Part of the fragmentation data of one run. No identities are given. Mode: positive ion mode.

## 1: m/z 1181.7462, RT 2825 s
[337.1055,294]
[550.4407,391]
[626.5652,307]
[868.5145,498]
[874.8212,270]
[917.6506,216]
[998.6863,418]
[1014.9857,132]
[1121.6757,359]
[1122.7454,495]
[1130.8051,999]
[1156.0819,529]
[1163.9517,566]
[1164.7494,499]

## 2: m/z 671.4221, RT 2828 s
[311.3146,195]
[312.2655,215]
[361.3074,109]
[545.6425,78]
[551.4941,72]
[573.5303,585]
[597.5515,83]
[611.5230,194]
[612.3769,999]
[613.4813,317]
[625.2000,144]
[653.4217,554]
[654.5175,479]
[662.2202,86]

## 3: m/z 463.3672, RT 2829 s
[99.0834,159]
[142.0916,246]
[155.1836,108]
[199.1898,164]
[290.2379,155]
[291.1538,267]
[304.2053,179]
[305.1543,390]
[351.2506,664]
[391.4390,127]
[415.3443,138]
[435.3756,101]
[445.4938,999]
[446.2666,261]

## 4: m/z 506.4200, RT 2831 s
[109.0765,49]
[170.9760,41]
[224.9687,104]
[238.1582,43]
[253.0063,42]
[405.4590,66]
[410.2758,48]
[417.4500,62]
[449.3299,37]
[451.2547,54]
[461.4980,200]
[462.3419,999]
[477.2560,69]
[489.4697,345]

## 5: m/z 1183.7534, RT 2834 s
[364.3531,170]
[450.2838,178]
[691.5541,264]
[829.2109,325]
[884.6969,179]
[896.2847,295]
[965.6296,317]
[997.8345,361]
[1060.7157,189]
[1064.6790,174]
[1123.7135,162]
[1140.8318,438]
[1151.8885,448]
[1165.8121,999]

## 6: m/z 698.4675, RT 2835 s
[129.0981,477]
[183.1935,644]
[225.2214,387]
[227.1204,420]
[234.0954,415]
[247.1686,392]
[385.3125,696]
[386.3725,882]
[387.2113,718]
[470.0032,508]
[593.3392,356]
[601.7118,999]
[643.3660,430]
[652.6061,452]

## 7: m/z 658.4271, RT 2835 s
[444.1805,40]
[445.1824,40]
[499.2399,93]
[500.2422,576]
[501.2452,999]
[556.3050,248]
[557.3077,766]
[612.3654,21]
[613.3696,206]

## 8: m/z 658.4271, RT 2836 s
[293.2616,444]
[344.3615,609]
[407.7016,424]
[447.0171,203]
[486.2733,123]
[496.1458,308]
[517.5740,211]
[560.6301,254]
[595.5350,147]
[599.4011,239]
[612.4047,299]
[613.5312,999]
[614.7243,431]
[642.7155,77]

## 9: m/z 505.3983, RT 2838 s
[151.1347,86]
[175.9800,65]
[184.1432,92]
[300.9212,85]
[317.2116,78]
[393.3065,220]
[409.8023,61]
[427.3509,96]
[443.3491,68]
[446.2748,88]
[449.4664,292]
[472.7693,133]
[487.4914,999]
[488.4957,169]

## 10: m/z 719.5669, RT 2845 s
[184.0876,999]
[350.1224,92]
[404.4231,102]
[438.1386,107]
[463.4251,92]
[509.2937,115]
[539.3484,251]
[595.5063,646]
[597.1518,312]
[603.3914,202]
[638.5641,93]
[646.4307,102]
[677.7800,328]
[702.5371,449]

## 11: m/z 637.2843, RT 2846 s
[159.0748,66]
[223.0513,67]
[254.9633,56]
[311.0788,53]
[313.1254,52]
[327.2139,167]
[369.1211,110]
[370.1228,176]
[449.1677,789]
[450.1290,760]
[525.2244,69]
[526.2099,100]
[581.2213,999]
[582.2424,111]

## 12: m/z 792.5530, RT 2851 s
[183.9677,999]
[255.0541,78]
[452.1642,68]
[464.2408,140]
[510.1887,99]
[568.5090,56]
[651.5741,342]
[670.7810,100]
[695.1068,76]
[705.2736,92]
[729.7772,87]
[743.6975,97]
[773.7427,135]
[775.8445,109]

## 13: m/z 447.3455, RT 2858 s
[141.1335,735]
[149.0255,170]
[170.0965,31]
[208.0390,26]
[289.0970,999]
[307.2662,255]
[364.3240,127]
[429.4944,97]
[430.5264,176]
[431.3809,85]

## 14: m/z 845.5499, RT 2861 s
[461.4337,207]
[521.4165,99]
[585.6233,125]
[638.5807,334]
[659.5118,198]
[660.5739,999]
[673.6444,89]
[704.5869,176]
[747.6045,89]
[758.5233,436]
[786.3899,85]
[801.8778,81]
[802.5695,125]
[827.6396,205]

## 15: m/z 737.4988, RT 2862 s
[125.0004,27]
[146.9819,29]
[180.2208,21]
[184.0731,999]
[185.0766,189]
[186.0775,128]
[259.7566,22]
[380.8436,22]
[483.6885,20]
[554.4895,163]
[678.4734,49]
[698.2137,21]
[720.4323,23]

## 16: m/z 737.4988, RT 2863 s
[373.3226,226]
[386.2904,263]
[559.6307,286]
[665.4066,361]
[678.4969,767]
[679.6003,999]
[692.5471,256]
[694.4735,210]
[695.5708,626]
[707.7146,214]
[709.6666,270]
[718.8073,333]
[719.5703,320]
[720.5951,398]

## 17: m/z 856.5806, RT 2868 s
[184.0313,343]
[207.9961,124]
[286.9190,444]
[288.0948,64]
[546.3982,30]
[551.5558,45]
[649.5682,253]
[671.5369,999]
[689.4983,41]
[758.6619,150]
[769.5204,748]
[796.9351,35]
[797.6512,92]
[838.6726,45]

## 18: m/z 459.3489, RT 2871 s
[170.0199,159]
[206.0149,235]
[207.1364,37]
[256.3109,73]
[320.3175,46]
[376.2897,713]
[377.3619,119]
[387.3251,23]
[403.2176,60]
[431.3713,22]
[441.3729,23]
[442.3710,999]
[443.3390,431]

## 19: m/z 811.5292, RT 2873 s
[95.0861,35]
[119.9333,27]
[146.9813,39]
[153.8301,27]
[184.0731,999]
[185.0766,133]
[339.2900,40]
[340.2914,56]
[343.4004,27]
[366.7145,27]
[626.5192,75]
[712.4722,27]
[713.4482,198]
[793.7614,27]

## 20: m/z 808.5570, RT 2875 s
[184.0253,93]
[207.9988,39]
[336.1861,40]
[482.3513,141]
[552.4489,48]
[590.4677,42]
[601.6173,57]
[623.6812,123]
[667.5035,77]
[710.6107,204]
[721.5624,189]
[748.6378,32]
[790.4850,39]
[808.5637,999]

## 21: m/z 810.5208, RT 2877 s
[184.0225,191]
[313.3080,33]
[339.3020,50]
[625.6156,999]
[630.8700,53]
[669.6404,234]
[683.3291,32]
[712.5748,88]
[751.6594,56]
[765.5654,30]
[767.5531,39]
[792.6119,77]
[793.7383,41]
[810.5231,461]

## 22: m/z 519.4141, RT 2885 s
[221.1886,186]
[252.3192,999]
[253.2656,506]
[296.3219,172]
[357.1289,162]
[403.3589,152]
[445.4471,215]
[455.4850,189]
[456.2627,145]
[459.4067,165]
[474.4817,617]
[483.5097,190]
[501.4128,895]
[503.2589,231]

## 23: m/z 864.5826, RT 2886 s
[184.0523,445]
[240.1008,116]
[258.0492,711]
[324.3415,79]
[467.3561,69]
[496.2401,74]
[607.5819,745]
[624.2327,63]
[679.6703,247]
[681.4662,124]
[763.6295,222]
[784.4941,999]
[806.7700,151]
[846.5742,221]

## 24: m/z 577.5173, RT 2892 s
[123.0842,52]
[135.0642,62]
[137.0545,86]
[149.0260,62]
[151.1301,81]
[163.0756,54]
[165.0736,73]
[221.1262,80]
[239.1623,511]
[247.1517,228]
[265.2013,999]
[321.2507,478]
[503.4750,216]
[559.4833,67]

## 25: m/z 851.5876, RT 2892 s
[93.0694,36]
[95.0854,26]
[102.0550,777]
[109.1011,29]
[121.1016,27]
[125.0006,34]
[184.0731,999]
[185.0768,90]
[279.2677,91]
[283.9299,24]
[588.5336,70]
[728.6032,34]
[732.5746,323]
[772.5673,65]

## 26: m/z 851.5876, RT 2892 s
[184.0779,36]
[324.2566,232]
[385.2620,173]
[496.3089,69]
[566.2844,260]
[607.5228,999]
[666.6707,44]
[696.4794,107]
[732.6711,153]
[772.7372,59]
[806.4917,250]
[808.6036,41]
[833.6665,125]
[851.5846,240]

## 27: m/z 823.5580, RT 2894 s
[266.1700,310]
[351.2979,146]
[361.3582,166]
[443.3894,354]
[463.0200,208]
[635.3785,291]
[638.7072,760]
[661.5297,376]
[663.1545,203]
[735.6490,463]
[780.3181,434]
[787.7252,521]
[806.7546,999]

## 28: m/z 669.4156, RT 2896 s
[159.0528,53]
[295.2071,378]
[445.3602,207]
[507.4441,158]
[524.2453,306]
[571.5938,365]
[573.6133,114]
[605.5864,497]
[611.4222,999]
[624.4471,752]
[651.5636,440]

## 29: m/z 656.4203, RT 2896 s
[443.1765,49]
[499.2390,999]
[555.3019,684]
[611.3645,169]

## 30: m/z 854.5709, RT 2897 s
[184.0166,999]
[528.7529,105]
[669.6528,188]
[671.6248,111]
[700.9928,100]
[713.5850,127]
[732.5374,99]
[734.6646,152]
[756.5431,124]
[767.4371,557]
[795.4902,691]
[809.8237,98]
[836.7094,282]
[837.5723,223]

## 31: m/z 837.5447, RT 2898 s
[317.0593,164]
[496.3852,92]
[538.8276,81]
[569.5442,104]
[652.7380,126]
[657.2096,86]
[665.6377,116]
[694.3958,80]
[696.5784,999]
[793.5038,78]
[794.4351,835]
[818.5881,76]
[819.5448,163]
[820.1605,116]

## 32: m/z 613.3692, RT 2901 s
[444.1801,86]
[445.1829,104]
[499.2401,50]
[500.2429,470]
[501.2455,999]
[556.3050,52]
[557.3080,251]

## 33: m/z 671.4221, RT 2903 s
[161.0354,30]
[241.1215,28]
[269.2295,70]
[361.1966,39]
[385.2199,999]
[386.2976,30]
[551.4666,43]
[573.4891,33]
[608.7017,53]
[611.8786,90]
[612.4940,264]
[613.3853,149]
[627.0252,29]
[653.5336,36]

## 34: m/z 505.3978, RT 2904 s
[91.0597,409]
[108.0441,999]
[245.9378,478]
[387.0986,591]
[451.1188,648]

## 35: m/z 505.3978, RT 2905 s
[217.0554,110]
[351.2657,298]
[404.1721,312]
[449.2514,551]
[451.4312,999]

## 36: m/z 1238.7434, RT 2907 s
[569.6049,588]
[588.5471,999]
[616.4606,173]
[645.3776,463]
[651.3427,305]
[876.8582,174]
[898.3303,308]
[923.3025,366]
[927.7368,438]
[1114.0117,417]
[1170.0227,283]
[1178.5258,215]
[1195.2211,198]
[1220.8339,722]

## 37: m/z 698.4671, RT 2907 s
[98.9070,82]
[158.8504,92]
[202.8282,83]
[344.3996,91]
[383.7383,106]
[387.0927,133]
[469.2763,864]
[470.2748,139]
[473.3628,87]
[489.5629,86]
[499.2414,999]
[500.2281,87]
[501.2206,123]
[555.3010,608]

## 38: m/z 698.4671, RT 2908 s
[418.3272,146]
[469.3563,999]
[470.2714,645]
[471.3960,274]
[497.2414,324]
[517.0859,81]
[573.5423,116]
[589.3033,259]
[600.5087,86]
[611.4186,184]
[619.3599,77]
[656.6514,76]
[661.7649,101]
[681.5944,121]

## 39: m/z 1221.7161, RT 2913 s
[443.0616,27]
[499.2148,404]
[555.2224,246]
[611.3280,999]
[612.2930,20]

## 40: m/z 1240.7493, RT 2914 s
[479.5245,212]
[590.1152,214]
[636.2953,348]
[680.3553,223]
[690.7969,237]
[744.6337,230]
[859.5344,296]
[1005.6407,207]
[1012.0450,432]
[1099.5845,225]
[1181.1823,246]
[1209.0752,522]
[1212.1005,263]
[1222.9388,999]

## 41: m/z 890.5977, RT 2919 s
[258.0404,185]
[633.5897,253]
[651.7162,130]
[672.2061,164]
[689.5708,134]
[691.3834,999]
[692.2086,120]
[705.5221,319]
[789.4802,743]
[792.5720,207]
[803.5618,130]
[831.6669,116]
[845.6301,133]
[872.5543,310]

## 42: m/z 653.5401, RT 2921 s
[144.9909,108]
[169.0270,116]
[171.0306,122]
[183.0881,106]
[185.1176,117]
[199.0819,108]
[201.0657,107]
[213.1183,131]
[294.1575,112]
[341.2657,600]
[342.2574,999]
[343.2492,525]
[367.1952,108]
[368.2930,134]

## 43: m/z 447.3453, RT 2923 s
[85.0790,104]
[99.0453,117]
[141.0362,623]
[148.9034,69]
[289.0391,999]
[307.1654,274]
[429.3804,61]

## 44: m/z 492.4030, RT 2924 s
[125.0150,125]
[126.0178,90]
[127.0121,999]
[149.0230,398]
[165.0289,88]
[181.0591,493]
[191.9180,53]
[193.8629,50]
[209.0526,166]
[222.0844,190]
[284.2946,343]
[285.2986,69]
[434.0092,50]
[474.3311,119]

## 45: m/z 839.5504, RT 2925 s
[651.6876,37]
[652.6061,271]
[653.5525,197]
[654.5765,999]
[698.6438,167]
[739.7125,32]
[741.6162,188]
[752.6165,21]
[821.5845,29]

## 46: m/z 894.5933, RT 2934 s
[270.3375,86]
[631.4989,46]
[651.6615,489]
[718.3325,55]
[739.4242,42]
[754.5698,51]
[757.6108,104]
[758.4382,83]
[791.7986,43]
[805.6477,58]
[813.7231,56]
[835.8232,209]
[836.6427,999]
[877.5923,58]

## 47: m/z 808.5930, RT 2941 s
[184.0640,999]
[185.1008,95]
[524.3958,87]
[542.3439,37]
[623.5082,304]
[649.6968,46]
[651.6289,163]
[652.5120,39]
[654.5881,73]
[667.6689,177]
[710.8156,29]
[747.5394,45]
[790.6613,249]
[791.5667,166]

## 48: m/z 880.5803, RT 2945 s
[184.0002,999]
[368.3268,56]
[570.4365,63]
[614.3790,87]
[691.4763,40]
[695.6515,60]
[738.4069,52]
[743.6254,39]
[790.5365,84]
[793.5570,725]
[821.0459,169]
[835.5200,41]
[849.1233,98]
[862.7169,53]

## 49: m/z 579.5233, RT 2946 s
[137.0952,291]
[152.0361,174]
[166.0027,117]
[239.1962,399]
[240.2597,271]
[256.9402,102]
[265.2597,999]
[266.2642,510]
[267.1805,127]
[293.3293,110]
[322.2873,173]
[422.8859,167]
[437.4608,141]
[503.5467,117]

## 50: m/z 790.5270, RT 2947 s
[91.0543,30]
[93.0700,23]
[95.0856,39]
[105.0699,27]
[119.0854,35]
[124.9998,27]
[131.0856,29]
[184.0733,999]
[264.2687,27]
[341.3046,53]
[649.5101,155]
[651.5355,34]
[692.5596,150]
[790.5335,46]

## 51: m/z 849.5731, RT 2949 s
[184.0564,999]
[185.0732,107]
[506.4849,61]
[507.3393,82]
[524.4146,101]
[525.4186,86]
[577.7754,78]
[578.5847,313]
[653.7938,119]
[664.4562,189]
[751.7596,70]
[762.6556,83]
[777.5990,66]
[831.5774,115]

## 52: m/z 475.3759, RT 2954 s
[97.0291,135]
[99.1128,149]
[155.0220,107]
[265.7674,49]
[289.1784,85]
[303.1064,86]
[317.2767,72]
[337.3076,40]
[339.3667,999]
[341.6696,50]
[345.3638,35]
[383.3182,62]
[419.1977,95]
[472.2607,116]

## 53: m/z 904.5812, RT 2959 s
[267.0052,85]
[277.1456,117]
[280.0771,112]
[624.6428,87]
[651.5399,120]
[653.4884,81]
[719.5938,180]
[764.3802,101]
[767.8132,87]
[846.7161,999]
[861.3219,133]
[886.0114,125]
[886.8755,163]
[887.7166,81]

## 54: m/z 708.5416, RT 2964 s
[183.9565,999]
[184.9829,285]
[185.9780,141]

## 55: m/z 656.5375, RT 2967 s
[198.1901,235]
[268.0924,250]
[269.8730,249]
[289.1855,194]
[305.3464,345]
[318.2098,299]
[344.3799,254]
[345.2934,264]
[372.2090,184]
[494.5401,209]
[516.5019,189]
[519.4037,235]
[600.4932,370]
[640.5604,999]

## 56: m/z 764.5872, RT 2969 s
[91.0539,21]
[95.0850,36]
[124.9974,20]
[184.0729,999]
[266.2833,92]
[370.2737,53]
[401.2685,67]
[420.2875,35]
[577.5195,34]
[578.5159,41]
[579.5245,261]
[623.4979,252]
[652.5059,26]
[666.4617,48]

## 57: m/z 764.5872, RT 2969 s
[352.1649,104]
[452.5055,96]
[481.9180,84]
[536.6891,122]
[579.6576,210]
[592.5126,94]
[621.6720,89]
[623.4602,917]
[624.0985,147]
[625.0225,144]
[666.4708,410]
[704.8558,175]
[733.8077,171]
[746.5900,999]

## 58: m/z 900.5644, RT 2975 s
[488.3662,86]
[526.5586,84]
[616.4161,70]
[640.3817,77]
[665.8357,81]
[679.5509,66]
[715.4561,999]
[716.3242,123]
[760.5386,345]
[802.5499,250]
[813.5284,382]
[848.5967,221]
[865.1805,106]
[882.6565,383]

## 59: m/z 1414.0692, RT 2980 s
[706.5735,781]
[707.5597,999]
[708.5338,337]
[720.5402,110]
[721.5214,152]
[722.5560,52]
[889.6130,46]
[890.6089,67]
[891.6714,22]
[1354.0756,29]
[1354.9937,37]

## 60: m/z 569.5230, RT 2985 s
[143.1577,68]
[185.0915,30]
[255.2358,104]
[285.3409,27]
[287.1815,69]
[302.3004,48]
[343.3069,43]
[355.2965,25]
[523.5232,23]
[551.5999,999]
[552.4192,86]

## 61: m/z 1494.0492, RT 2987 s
[499.4513,170]
[705.3551,188]
[706.5890,800]
[707.6582,999]
[711.9283,184]
[788.6158,377]
[789.5906,306]
[905.6100,217]
[1288.6404,150]
[1390.7874,268]
[1393.0188,170]
[1458.9000,154]
[1477.1222,464]
[1478.2909,158]

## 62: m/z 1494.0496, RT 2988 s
[454.0869,180]
[525.2518,237]
[607.3616,227]
[706.6316,999]
[788.7126,559]
[845.9357,256]
[971.5291,267]
[1051.7859,170]
[1181.5509,347]
[1214.8619,307]
[1392.1251,228]
[1396.6432,180]
[1441.6003,283]
[1476.1140,447]

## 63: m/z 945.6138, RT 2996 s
[318.9980,48]
[339.0934,90]
[362.1104,110]
[561.5115,198]
[627.6698,108]
[641.4052,45]
[651.6563,165]
[759.8884,293]
[760.5359,999]
[847.8568,54]
[858.4124,394]
[926.6888,116]
[927.6746,216]
[928.7365,51]

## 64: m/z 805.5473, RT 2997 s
[183.9646,511]
[315.2222,427]
[381.3273,503]
[388.4600,650]
[477.1104,656]
[489.0854,434]
[630.4224,221]
[659.6005,603]
[668.6902,992]
[694.4971,490]
[707.4482,245]
[762.7164,655]
[788.4525,999]

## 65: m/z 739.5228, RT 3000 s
[342.1837,316]
[366.3055,492]
[410.1989,659]
[483.7556,458]
[558.4349,384]
[651.5592,388]
[652.7133,474]
[659.7931,338]
[670.5938,761]
[693.7732,354]
[695.6576,502]
[710.7677,393]
[711.5747,999]
[721.6661,624]

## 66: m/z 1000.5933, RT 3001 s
[268.2715,340]
[348.2672,999]
[349.1835,652]
[375.0729,506]
[578.3868,441]
[615.5129,563]
[651.5261,794]
[652.8784,316]
[733.7513,652]
[806.5852,336]
[941.5549,378]
[942.9073,555]
[943.5671,641]
[982.6770,384]

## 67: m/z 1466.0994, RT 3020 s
[98.9842,30]
[124.9998,100]
[184.0732,999]
[185.0769,122]
[186.0776,27]

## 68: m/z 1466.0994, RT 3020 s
[732.6118,909]
[733.5725,999]
[734.5566,177]
[746.5889,125]
[747.6108,156]
[748.6230,24]
[915.6345,44]
[916.6252,69]
[1406.0605,47]

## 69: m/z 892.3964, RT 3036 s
[647.7380,152]
[684.1870,220]
[751.7395,819]
[758.6771,142]
[821.6332,956]
[848.8439,999]
[890.8628,238]

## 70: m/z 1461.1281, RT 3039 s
[711.7029,21]
[729.6259,690]
[730.6150,79]
[731.7659,73]
[732.5861,797]
[743.6354,29]
[746.7247,78]
[912.7273,51]
[913.7350,55]
[914.9397,107]
[915.6364,999]
[916.3009,32]

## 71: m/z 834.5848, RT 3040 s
[183.9648,340]
[207.8624,83]
[337.0047,112]
[549.4677,54]
[550.2683,371]
[551.2118,231]
[627.7917,79]
[649.5488,999]
[651.8912,84]
[733.9640,53]
[736.5221,741]
[747.6118,451]
[798.6332,102]
[834.5859,463]

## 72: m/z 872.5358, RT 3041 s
[120.9661,191]
[124.0368,68]
[222.0135,999]
[443.2528,21]
[487.2213,21]
[651.5344,88]
[673.5158,206]

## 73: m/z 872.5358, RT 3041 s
[221.9471,831]
[651.5437,166]
[673.5474,846]
[771.5258,999]

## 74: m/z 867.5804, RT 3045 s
[207.9430,47]
[297.1039,40]
[628.6153,41]
[685.5234,999]
[686.3605,51]
[727.5876,66]
[757.2417,46]
[770.6254,165]
[781.8069,51]
[786.4156,50]
[809.4956,623]
[811.3892,47]
[839.7368,48]
[851.6508,84]

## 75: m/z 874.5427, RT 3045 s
[102.0548,20]
[120.9659,232]
[124.0367,76]
[222.0134,999]
[223.0170,176]
[224.0176,108]
[653.5413,87]
[673.5128,23]
[674.5178,39]
[675.5225,209]

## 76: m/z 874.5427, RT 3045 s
[221.9318,726]
[222.9538,159]
[223.9377,97]
[652.5789,33]
[653.5807,165]
[673.5420,92]
[674.5648,180]
[675.5281,697]
[689.5425,63]
[771.6174,45]
[772.5270,212]
[773.5067,999]
[774.6345,21]
[787.5104,22]

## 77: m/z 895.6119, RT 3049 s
[610.4692,139]
[613.6113,135]
[633.5509,64]
[635.4968,76]
[651.6761,123]
[710.7235,106]
[711.3755,121]
[712.5264,999]
[754.3998,69]
[758.4769,119]
[809.5667,174]
[836.4878,131]
[850.7076,62]
[877.6492,190]

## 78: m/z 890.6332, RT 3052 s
[121.1626,32]
[184.0744,78]
[187.0562,29]
[220.2270,35]
[232.7470,33]
[237.9877,213]
[239.9858,103]
[279.9135,31]
[321.7849,33]
[367.8153,34]
[413.1549,34]
[486.0093,35]
[627.8071,34]
[707.4003,999]

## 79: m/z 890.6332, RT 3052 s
[237.9921,126]
[240.1548,75]
[672.3278,37]
[691.6058,246]
[705.5779,35]
[707.4078,999]
[708.3030,30]
[716.5050,25]
[788.5613,53]
[789.5657,262]
[791.1008,43]
[830.6112,118]
[831.5106,375]
[872.6029,53]

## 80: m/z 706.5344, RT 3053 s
[184.0045,999]
[447.1923,80]
[467.3047,39]
[578.4728,47]
[583.4737,94]
[592.3867,53]
[632.2269,81]
[651.4935,28]
[701.5623,102]

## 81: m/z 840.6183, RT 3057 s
[190.1735,130]
[652.5721,216]
[653.6770,284]
[655.7355,999]
[657.4385,504]
[667.7975,107]
[668.7041,90]
[673.6731,101]
[699.6636,85]
[735.5066,127]
[742.2668,107]
[781.4575,272]
[792.6860,80]
[822.5242,194]

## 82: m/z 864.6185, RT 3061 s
[484.4489,193]
[578.6016,338]
[625.4461,999]
[681.4871,189]
[778.6658,184]
[805.7131,351]
[825.5873,522]

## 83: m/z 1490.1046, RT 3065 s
[732.5659,886]
[733.5240,125]
[746.5543,143]
[747.6998,24]
[758.5963,999]
[759.5563,107]
[772.6453,137]
[773.7068,22]
[843.7455,25]
[915.7124,57]
[941.6218,47]
[1431.1278,56]

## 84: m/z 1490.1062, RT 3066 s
[698.6588,60]
[732.4747,846]
[756.7406,88]
[758.6720,999]
[759.6797,107]
[772.6725,251]
[782.7471,162]
[783.7030,99]
[817.6254,55]
[915.8542,113]
[941.4594,193]
[942.7372,135]
[1366.5778,60]
[1431.2406,107]

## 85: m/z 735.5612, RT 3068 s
[124.9997,28]
[184.0731,999]
[185.0767,303]
[186.0775,234]
[187.0809,23]

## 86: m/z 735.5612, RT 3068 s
[184.0062,999]
[185.0019,442]
[186.1113,218]
[612.4522,32]
[717.7065,40]

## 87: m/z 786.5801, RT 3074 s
[124.9996,89]
[127.0039,21]
[184.0732,999]
[185.0767,384]
[186.0775,413]
[187.0806,78]

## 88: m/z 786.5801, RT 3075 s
[183.9953,999]
[185.0161,668]
[185.9884,471]
[187.0129,94]
[274.0618,87]
[454.5031,75]
[506.2608,53]
[526.7450,43]
[645.6579,198]
[662.5413,38]
[688.3905,99]

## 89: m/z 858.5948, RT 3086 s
[183.9475,999]
[207.9809,111]
[526.4342,38]
[572.4229,23]
[651.5366,201]
[673.5071,949]
[691.6344,52]
[760.5559,101]
[771.5537,455]

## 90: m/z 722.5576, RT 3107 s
[183.9952,682]
[185.0829,267]
[185.9533,101]
[281.2267,49]
[330.3140,29]
[368.3175,30]
[512.3878,40]
[576.3895,35]
[598.4600,999]
[624.5826,252]
[625.4137,27]

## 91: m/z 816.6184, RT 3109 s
[455.0469,34]
[532.4390,50]
[623.5715,52]
[629.6925,106]
[631.5519,480]
[675.5664,999]
[718.4633,91]
[758.5686,435]
[773.5990,81]
[798.3833,115]
[799.5316,110]

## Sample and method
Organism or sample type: Mus musculus
MS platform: LTQ Orbitrap Velos
Study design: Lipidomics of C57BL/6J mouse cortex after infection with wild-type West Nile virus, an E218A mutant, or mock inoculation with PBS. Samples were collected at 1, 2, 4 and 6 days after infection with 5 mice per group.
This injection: treatment: West Nile virus E218A mutant; material: brain cortex; strain: C57BL/6J; method: LC-MS/MS lipidomics, positive mode, C18 150 mm; extract: MPLEx chloroform/methanol, lipid phase; time: 6 days
Project: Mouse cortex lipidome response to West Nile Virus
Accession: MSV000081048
